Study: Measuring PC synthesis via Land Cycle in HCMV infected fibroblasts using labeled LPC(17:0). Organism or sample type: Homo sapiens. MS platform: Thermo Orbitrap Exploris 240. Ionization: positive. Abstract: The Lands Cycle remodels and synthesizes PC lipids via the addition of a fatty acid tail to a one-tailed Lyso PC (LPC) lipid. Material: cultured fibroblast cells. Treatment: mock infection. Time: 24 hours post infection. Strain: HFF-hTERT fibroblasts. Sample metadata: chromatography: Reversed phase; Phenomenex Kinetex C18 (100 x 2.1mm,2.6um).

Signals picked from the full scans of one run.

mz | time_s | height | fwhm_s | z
450.3575 | 438 | 1.7e5 | 8 | -
614.4987 | 438 | 1.5e5 | 6 | -
797.5276 | 438 | 1.0e5 | 11 | -
822.5007 | 439 | 4.4e5 | 6 | 1
572.4880 | 439 | 3.5e5 | 7 | 1
774.5007 | 439 | 3.2e5 | 6 | -
419.2621 | 439 | 1.5e5 | 27 | -
692.5222 | 440 | 5.6e5 | 6 | 1
805.5520 | 440 | 4.3e5 | 9 | -
1098.9110 | 440 | 2.8e5 | 3 | -
657.5841 | 440 | 2.2e5 | 15 | -
541.4459 | 441 | 4.7e5 | 7 | 1
784.5244 | 441 | 4.0e5 | 9 | -
483.2715 | 441 | 2.3e5 | 27 | -
793.4944 | 441 | 2.2e5 | 5 | -
826.5085 | 441 | 1.9e5 | 9 | 1
589.5189 | 441 | 1.8e5 | 6 | -
471.2139 | 441 | 1.2e5 | 28 | -
714.5421 | 441 | 2.6e5 | 13 | -
939.5917 | 441 | 2.5e5 | 4 | -
917.6094 | 441 | 2.2e5 | 5 | -
371.3066 | 441 | 1.8e5 | 9 | -
737.5305 | 442 | 4.8e5 | 4 | -
853.5275 | 442 | 4.3e5 | 13 | -
934.6356 | 442 | 4.2e5 | 6 | 1
613.5185 | 442 | 3.0e5 | 3 | 1
840.5734 | 442 | 2.9e5 | 19 | -
341.2684 | 442 | 2.6e5 | 6 | -
699.6322 | 442 | 1.5e5 | 9 | -
616.4625 | 442 | 1.4e5 | 33 | -
896.6358 | 443 | 3.8e5 | 6 | 1
792.4912 | 443 | 3.5e5 | 6 | -
828.6244 | 443 | 2.9e5 | 6 | -
1508.0676 | 443 | 2.1e5 | 6 | -
761.2179 | 443 | 1.7e5 | 13 | -
736.5270 | 444 | 5.8e5 | 6 | -
264.2684 | 444 | 5.8e5 | 4 | -
625.6236 | 444 | 4.5e5 | 4 | -
563.5191 | 444 | 4.1e5 | 3 | -
517.4464 | 444 | 1.8e5 | 3 | -
1154.7520 | 445 | 5.4e5 | 6 | 1
723.5674 | 445 | 5.1e5 | 3 | -
1468.9252 | 445 | 2.6e5 | 3 | 1
583.5081 | 445 | 2.6e5 | 5 | -
810.5396 | 445 | 2.5e5 | 4 | -
578.5310 | 445 | 2.4e5 | 3 | -
400.1811 | 445 | 2.1e5 | 11 | -
413.3774 | 445 | 1.6e5 | 4 | -
847.5969 | 445 | 5.0e5 | 9 | 1
736.5419 | 445 | 4.4e5 | 3 | -
872.6361 | 445 | 4.1e5 | 4 | -
1442.0574 | 445 | 3.5e5 | 3 | 1
707.4904 | 445 | 3.1e5 | 6 | -
708.4939 | 445 | 3.0e5 | 4 | -
398.3628 | 445 | 2.3e5 | 14 | -
776.6751 | 445 | 2.2e5 | 10 | -
701.4088 | 445 | 1.7e5 | 3 | -
730.6185 | 446 | 6.0e5 | 5 | -
831.5697 | 446 | 4.1e5 | 14 | -
520.3631 | 446 | 3.1e5 | 26 | -
757.6211 | 447 | 5.7e5 | 10 | 1
1436.0688 | 447 | 3.7e5 | 3 | 1
756.4931 | 447 | 3.5e5 | 6 | -
1458.0509 | 447 | 3.2e5 | 3 | -
842.5656 | 447 | 2.5e5 | 10 | -
858.5992 | 447 | 2.3e5 | 10 | -
739.5451 | 447 | 1.6e5 | 4 | -
660.5923 | 448 | 4.5e5 | 6 | -
765.5233 | 448 | 2.9e5 | 3 | -
830.4881 | 448 | 2.8e5 | 4 | -
828.5742 | 448 | 2.1e5 | 14 | -
1333.8333 | 448 | 1.5e5 | 3 | -
666.6865 | 448 | 5.7e5 | 4 | -
700.5269 | 448 | 3.4e5 | 10 | 1
395.2257 | 448 | 2.4e5 | 31 | -
860.6357 | 448 | 2.0e5 | 5 | -
687.1995 | 448 | 1.8e5 | 10 | -
820.6607 | 448 | 1.1e5 | 3 | -
790.5733 | 449 | 5.7e5 | 10 | 1
858.6180 | 449 | 3.3e5 | 4 | -
712.5267 | 449 | 3.2e5 | 4 | 1
816.5738 | 450 | 4.0e5 | 20 | -
862.5535 | 450 | 3.8e5 | 13 | -
836.6360 | 450 | 3.8e5 | 5 | -
705.5615 | 450 | 3.6e5 | 10 | -
898.6514 | 450 | 3.3e5 | 5 | -
821.6443 | 450 | 2.5e5 | 6 | -
698.2545 | 450 | 2.5e5 | 20 | -
840.6341 | 450 | 1.8e5 | 3 | -
1120.7712 | 451 | 4.7e5 | 3 | -
710.5085 | 451 | 2.7e5 | 5 | -
546.5243 | 452 | 5.6e5 | 4 | -
720.5801 | 452 | 5.0e5 | 10 | -
789.0673 | 452 | 3.3e5 | 7 | -
918.5396 | 452 | 2.8e5 | 6 | -
829.6781 | 452 | 2.8e5 | 6 | -
1504.1309 | 452 | 4.9e5 | 3 | 1
789.6024 | 452 | 4.4e5 | 5 | -
784.6398 | 452 | 3.1e5 | 6 | -
803.5711 | 452 | 3.0e5 | 11 | -
1526.1127 | 452 | 2.6e5 | 4 | -
572.4879 | 452 | 2.2e5 | 12 | -
820.6415 | 453 | 4.0e5 | 8 | -
1520.1598 | 453 | 4.0e5 | 10 | 1
856.5840 | 453 | 3.8e5 | 17 | -
868.5465 | 453 | 3.7e5 | 11 | -
781.5918 | 453 | 3.1e5 | 4 | -
339.3449 | 453 | 2.2e5 | 6 | -
840.5240 | 454 | 5.9e5 | 8 | 1
728.5197 | 454 | 3.5e5 | 6 | -
228.9657 | 454 | 2.9e5 | 35 | -
878.6825 | 454 | 2.8e5 | 6 | -
528.4105 | 454 | 2.4e5 | 23 | -
772.0759 | 455 | 4.0e5 | 8 | -
1550.1095 | 455 | 3.8e5 | 4 | -
770.5948 | 455 | 3.7e5 | 8 | -
1560.0935 | 455 | 3.2e5 | 6 | -
1529.1328 | 456 | 4.6e5 | 6 | -
844.5355 | 456 | 4.4e5 | 10 | -
1512.0965 | 456 | 3.8e5 | 6 | 1
1536.0960 | 456 | 3.8e5 | 5 | -
743.5770 | 456 | 3.7e5 | 10 | -
780.5890 | 456 | 3.6e5 | 16 | -
738.6235 | 456 | 2.8e5 | 4 | -
616.4626 | 456 | 2.3e5 | 7 | -
769.6269 | 456 | 4.0e5 | 10 | -
804.5741 | 456 | 3.4e5 | 12 | -
852.5594 | 456 | 3.3e5 | 10 | -
816.5885 | 456 | 3.3e5 | 20 | -
872.5742 | 456 | 2.9e5 | 7 | -
714.5423 | 457 | 4.8e5 | 6 | -
1547.1794 | 457 | 3.3e5 | 6 | -
837.6153 | 457 | 2.4e5 | 6 | -
1531.1442 | 457 | 2.4e5 | 3 | -
796.0755 | 458 | 5.3e5 | 9 | -
381.1673 | 458 | 2.3e5 | 17 | -
886.6517 | 459 | 5.0e5 | 5 | -
793.0502 | 459 | 2.0e5 | 5 | -
770.5079 | 460 | 5.2e5 | 5 | -
744.6343 | 460 | 4.8e5 | 5 | -
893.5588 | 460 | 3.7e5 | 10 | -
676.5266 | 460 | 2.9e5 | 7 | -
782.0597 | 460 | 2.3e5 | 6 | -
1548.1837 | 460 | 2.3e5 | 7 | -
251.1641 | 460 | 1.5e5 | 7 | -
1464.0996 | 460 | 5.7e5 | 4 | 1
824.5554 | 460 | 5.1e5 | 12 | 1
771.6363 | 460 | 4.0e5 | 9 | -
861.6177 | 460 | 3.6e5 | 13 | -
1491.1114 | 460 | 2.4e5 | 3 | 1
209.1172 | 461 | 5.4e5 | 46 | -
756.5893 | 461 | 4.2e5 | 14 | -
1519.1493 | 461 | 3.2e5 | 5 | -
842.5893 | 461 | 2.7e5 | 21 | -
830.6388 | 461 | 2.6e5 | 5 | -
282.2790 | 461 | 2.3e5 | 7 | -
1469.1305 | 461 | 1.8e5 | 4 | -
359.2045 | 462 | 3.8e5 | 10 | -
564.4312 | 462 | 2.7e5 | 17 | -
696.6129 | 463 | 5.4e5 | 4 | -
860.6149 | 463 | 4.7e5 | 12 | -
466.2588 | 463 | 3.5e5 | 21 | -
792.5653 | 463 | 2.9e5 | 6 | -
502.4100 | 463 | 2.5e5 | 22 | -
1160.7824 | 464 | 3.7e5 | 3 | -
1151.8122 | 464 | 3.7e5 | 4 | 1
1200.7761 | 464 | 3.4e5 | 5 | -
804.5501 | 464 | 3.4e5 | 4 | -
769.6182 | 464 | 2.6e5 | 7 | -
894.5620 | 464 | 2.2e5 | 6 | -
789.5731 | 464 | 4.1e5 | 11 | -
848.6142 | 464 | 3.3e5 | 9 | -
757.5930 | 464 | 2.0e5 | 5 | -
502.3526 | 465 | 3.2e5 | 6 | -
821.6234 | 465 | 2.8e5 | 10 | -
636.5919 | 465 | 2.6e5 | 6 | -
400.1812 | 465 | 2.5e5 | 7 | -
770.6205 | 465 | 2.1e5 | 5 | -
597.5082 | 465 | 2.1e5 | 6 | -
561.5239 | 465 | 2.1e5 | 6 | -
841.6465 | 466 | 5.5e5 | 10 | -
806.6046 | 466 | 4.4e5 | 12 | 1
838.5535 | 466 | 3.6e5 | 12 | -
725.5850 | 466 | 2.7e5 | 6 | -
817.5871 | 467 | 5.7e5 | 9 | -
803.0834 | 467 | 2.0e5 | 7 | -
742.5348 | 468 | 5.3e5 | 5 | -
797.6514 | 468 | 5.2e5 | 10 | 1
779.0839 | 468 | 2.7e5 | 8 | -
1549.1948 | 468 | 2.6e5 | 4 | -
624.3653 | 468 | 1.8e5 | 5 | -
819.5931 | 468 | 1.7e5 | 13 | -
536.5394 | 468 | 1.7e5 | 4 | -
576.5321 | 468 | 4.0e5 | 3 | -
842.6491 | 468 | 3.7e5 | 9 | -
887.5933 | 468 | 2.9e5 | 9 | -
932.5556 | 468 | 2.8e5 | 6 | -
804.5733 | 468 | 2.2e5 | 10 | -
820.6202 | 469 | 5.7e5 | 13 | -
788.1059 | 469 | 5.4e5 | 7 | -
854.5398 | 469 | 3.5e5 | 9 | -
813.5591 | 469 | 3.4e5 | 10 | -
855.5428 | 469 | 3.1e5 | 9 | -
1553.2244 | 469 | 3.1e5 | 3 | -
866.5398 | 469 | 2.9e5 | 14 | -
526.4228 | 469 | 2.0e5 | 5 | -
746.5950 | 470 | 3.5e5 | 3 | -
859.5711 | 470 | 3.3e5 | 10 | -
858.5522 | 470 | 2.5e5 | 6 | -
784.6108 | 470 | 2.0e5 | 8 | -
570.4799 | 471 | 4.0e5 | 2 | -
1155.9770 | 471 | 2.6e5 | 3 | -
569.4769 | 472 | 5.3e5 | 4 | -
818.5901 | 472 | 3.8e5 | 16 | -
844.6050 | 472 | 1.7e5 | 22 | -
796.5218 | 472 | 3.4e5 | 7 | -
704.5775 | 472 | 2.5e5 | 6 | -
690.5423 | 472 | 2.4e5 | 8 | -
833.2398 | 472 | 1.8e5 | 6 | -
946.7179 | 473 | 4.5e5 | 3 | -
1538.1124 | 473 | 3.0e5 | 3 | -
1136.8022 | 473 | 2.7e5 | 3 | 1
1516.1277 | 474 | 5.1e5 | 3 | -
1144.7681 | 474 | 4.6e5 | 4 | 1
847.6884 | 474 | 3.2e5 | 4 | 1
836.5410 | 474 | 2.0e5 | 11 | -
692.5582 | 475 | 5.4e5 | 5 | 1
1492.1320 | 475 | 4.8e5 | 3 | 1
1514.1124 | 475 | 2.8e5 | 3 | 1
684.5893 | 475 | 2.4e5 | 5 | -
1543.1478 | 475 | 2.0e5 | 4 | -
858.5195 | 475 | 2.0e5 | 6 | -
1498.1199 | 475 | 1.6e5 | 4 | -
763.7278 | 476 | 4.2e5 | 6 | -
558.5088 | 476 | 3.2e5 | 3 | -
380.3523 | 476 | 2.4e5 | 6 | -
808.6621 | 476 | 2.3e5 | 7 | -
750.5569 | 476 | 1.1e5 | 5 | -
862.6306 | 476 | 4.7e5 | 16 | 1
1148.8021 | 476 | 4.1e5 | 4 | -
1170.7839 | 476 | 3.7e5 | 4 | 1
523.4717 | 476 | 3.3e5 | 5 | -
642.6026 | 476 | 2.3e5 | 5 | -
790.5728 | 476 | 2.2e5 | 6 | -
419.3155 | 476 | 1.9e5 | 23 | -
852.5689 | 477 | 2.8e5 | 11 | -
484.3843 | 477 | 1.9e5 | 10 | -
427.1726 | 477 | 1.8e5 | 9 | -
738.5402 | 478 | 5.0e5 | 6 | 1
502.3526 | 478 | 2.6e5 | 18 | -
840.5471 | 478 | 2.1e5 | 4 | -
850.5534 | 478 | 1.5e5 | 10 | -
341.2685 | 478 | 1.0e5 | 11 | -
464.2641 | 479 | 1.6e5 | 13 | -
876.6668 | 479 | 1.3e5 | 10 | -
784.6646 | 479 | 1.1e5 | 4 | -
611.1836 | 480 | 2.0e5 | 8 | 1
639.4953 | 480 | 2.1e5 | 6 | -
804.5895 | 480 | 1.8e5 | 11 | -
743.5768 | 480 | 1.6e5 | 16 | -
460.3056 | 480 | 1.3e5 | 10 | -
634.5401 | 481 | 3.4e5 | 6 | -
869.5587 | 481 | 2.9e5 | 10 | -
577.5189 | 481 | 2.3e5 | 5 | -
901.6367 | 481 | 1.4e5 | 7 | -
819.6076 | 481 | 1.2e5 | 15 | -
834.2375 | 481 | 1.0e5 | 6 | -
745.5569 | 481 | 1.0e5 | 5 | -
584.5245 | 482 | 3.0e5 | 6 | 1
816.5475 | 482 | 2.2e5 | 8 | -
828.5480 | 482 | 2.1e5 | 6 | -
718.6338 | 482 | 2.1e5 | 5 | -
851.6332 | 482 | 2.0e5 | 8 | -
857.6000 | 482 | 1.7e5 | 9 | -
617.5129 | 482 | 1.7e5 | 6 | -
872.5677 | 482 | 1.4e5 | 8 | -
490.2280 | 482 | 1.2e5 | 11 | -
521.3663 | 482 | 1.1e5 | 4 | -
549.4874 | 483 | 3.4e5 | 5 | -
814.6767 | 483 | 3.2e5 | 8 | -
808.6205 | 483 | 2.5e5 | 12 | 1
590.5478 | 483 | 2.4e5 | 2 | -
546.3594 | 483 | 1.1e5 | 6 | -
826.5709 | 484 | 3.5e5 | 10 | 1
868.5552 | 484 | 2.7e5 | 12 | -
589.4798 | 484 | 2.6e5 | 7 | -
811.0993 | 484 | 2.2e5 | 10 | -
494.4112 | 484 | 1.2e5 | 22 | -
702.5425 | 484 | 1.0e5 | 6 | -
883.6160 | 484 | 1.0e5 | 13 | -
807.6089 | 484 | 7.6e4 | 6 | -
766.6546 | 484 | 4.4e5 | 4 | -
895.5746 | 484 | 4.1e5 | 10 | -
860.6132 | 484 | 2.0e5 | 14 | 1
749.6144 | 484 | 1.9e5 | 11 | -
562.4100 | 484 | 1.8e5 | 19 | -
940.5547 | 484 | 1.1e5 | 7 | -
888.6462 | 484 | 1.1e5 | 14 | -
850.6306 | 485 | 2.6e5 | 14 | -
798.5382 | 485 | 2.5e5 | 6 | -
440.3583 | 485 | 9.0e4 | 6 | -
668.6182 | 486 | 2.5e5 | 7 | -
960.7328 | 486 | 1.9e5 | 4 | -
704.5581 | 486 | 1.9e5 | 9 | -
792.6272 | 486 | 1.9e5 | 15 | -
855.6620 | 486 | 1.7e5 | 14 | -
471.2141 | 486 | 1.5e5 | 14 | -
946.5718 | 486 | 1.4e5 | 15 | 1
520.4358 | 486 | 1.2e5 | 24 | -
726.5407 | 486 | 1.2e5 | 7 | -
642.3423 | 486 | 9.0e4 | 4 | -
801.6738 | 487 | 3.5e5 | 10 | 1
756.5897 | 487 | 3.1e5 | 5 | -
706.5739 | 487 | 2.4e5 | 11 | 1
844.6647 | 487 | 2.4e5 | 12 | -
601.5227 | 487 | 1.6e5 | 12 | -
700.6354 | 487 | 1.2e5 | 10 | -
531.4622 | 487 | 1.1e5 | 19 | -
795.6352 | 487 | 9.4e4 | 12 | -
843.6622 | 488 | 2.7e5 | 15 | -
562.5557 | 488 | 2.6e5 | 3 | -
804.5483 | 488 | 1.5e5 | 3 | -
842.5892 | 488 | 1.3e5 | 10 | -
821.6494 | 488 | 4.0e5 | 10 | 1
785.6242 | 488 | 2.5e5 | 18 | 1
896.5780 | 488 | 1.9e5 | 11 | -
1185.8034 | 488 | 1.8e5 | 3 | -
792.5672 | 488 | 1.0e5 | 17 | -
780.5893 | 489 | 5.8e5 | 10 | -
694.4949 | 489 | 4.0e5 | 4 | -
1162.8183 | 489 | 3.7e5 | 4 | 1
778.5890 | 489 | 2.1e5 | 4 | -
366.3730 | 489 | 9.9e4 | 40 | -
776.5559 | 490 | 5.5e5 | 12 | -
918.7082 | 490 | 3.4e5 | 4 | -
736.5061 | 490 | 2.9e5 | 4 | -
656.6184 | 490 | 2.7e5 | 6 | -
802.5714 | 490 | 2.5e5 | 10 | -
235.1692 | 490 | 2.3e5 | 127 | -
837.6829 | 490 | 2.2e5 | 10 | 1
761.7122 | 490 | 2.2e5 | 5 | -
603.5343 | 490 | 2.2e5 | 3 | -
799.5414 | 490 | 1.7e5 | 10 | -
753.4220 | 490 | 1.7e5 | 3 | -
560.4791 | 490 | 1.5e5 | 10 | -
682.5740 | 490 | 1.4e5 | 4 | -
946.7397 | 490 | 1.3e5 | 3 | -
695.6371 | 490 | 1.2e5 | 7 | -
279.0932 | 490 | 1.2e5 | 19 | -
890.6832 | 490 | 8.4e4 | 10 | -
572.5245 | 491 | 5.3e5 | 4 | 1
577.4799 | 491 | 4.6e5 | 5 | 1
537.4875 | 491 | 4.5e5 | 5 | 1
766.6540 | 491 | 3.0e5 | 4 | 1
736.6118 | 491 | 2.4e5 | 15 | -
624.6396 | 491 | 1.9e5 | 3 | -
282.2790 | 491 | 1.9e5 | 4 | -
638.5716 | 491 | 1.3e5 | 9 | -
806.5900 | 491 | 9.6e4 | 10 | -
536.1654 | 491 | 9.0e4 | 32 | -
587.5484 | 492 | 5.5e5 | 4 | 1
784.6209 | 492 | 4.7e5 | 19 | -
774.5380 | 492 | 2.5e5 | 5 | -
798.6808 | 492 | 1.5e5 | 8 | -
638.6554 | 492 | 1.3e5 | 4 | -
258.2701 | 492 | 1.1e5 | 18 | -
781.5925 | 492 | 2.5e5 | 10 | -
753.5589 | 492 | 2.2e5 | 10 | -
848.6134 | 492 | 1.4e5 | 19 | -
905.6033 | 492 | 1.0e5 | 7 | -
714.5869 | 492 | 9.3e4 | 4 | -
610.5401 | 493 | 3.4e5 | 9 | 1
615.4954 | 493 | 3.0e5 | 6 | 1
694.6337 | 493 | 2.0e5 | 7 | -
803.5741 | 493 | 1.2e5 | 8 | -
792.6701 | 494 | 4.5e5 | 4 | 1
575.5031 | 494 | 2.4e5 | 7 | -
848.6364 | 494 | 1.9e5 | 3 | -
876.6692 | 494 | 1.3e5 | 3 | -
363.1566 | 494 | 9.2e4 | 7 | -
842.5632 | 495 | 3.1e5 | 5 | 1
776.6715 | 495 | 2.5e5 | 10 | -
911.8007 | 495 | 2.4e5 | 4 | 1
1138.8171 | 495 | 2.0e5 | 3 | -
1160.7996 | 495 | 1.6e5 | 3 | -
630.6180 | 495 | 1.5e5 | 5 | -
503.3561 | 495 | 7.9e4 | 4 | -
904.5995 | 496 | 1.5e5 | 10 | -
822.6360 | 497 | 2.5e5 | 23 | 1
603.5716 | 497 | 1.1e5 | 4 | -
797.6496 | 497 | 8.2e4 | 7 | -
469.2196 | 497 | 8.2e4 | 9 | -
682.6339 | 497 | 4.9e5 | 7 | 1
775.6681 | 497 | 4.2e5 | 11 | -
756.5895 | 497 | 3.9e5 | 9 | 1
563.5031 | 497 | 3.7e5 | 8 | 1
582.5818 | 497 | 3.4e5 | 5 | -
864.6463 | 497 | 3.4e5 | 16 | 1
790.5717 | 497 | 2.4e5 | 6 | 1
853.6481 | 497 | 1.5e5 | 20 | -
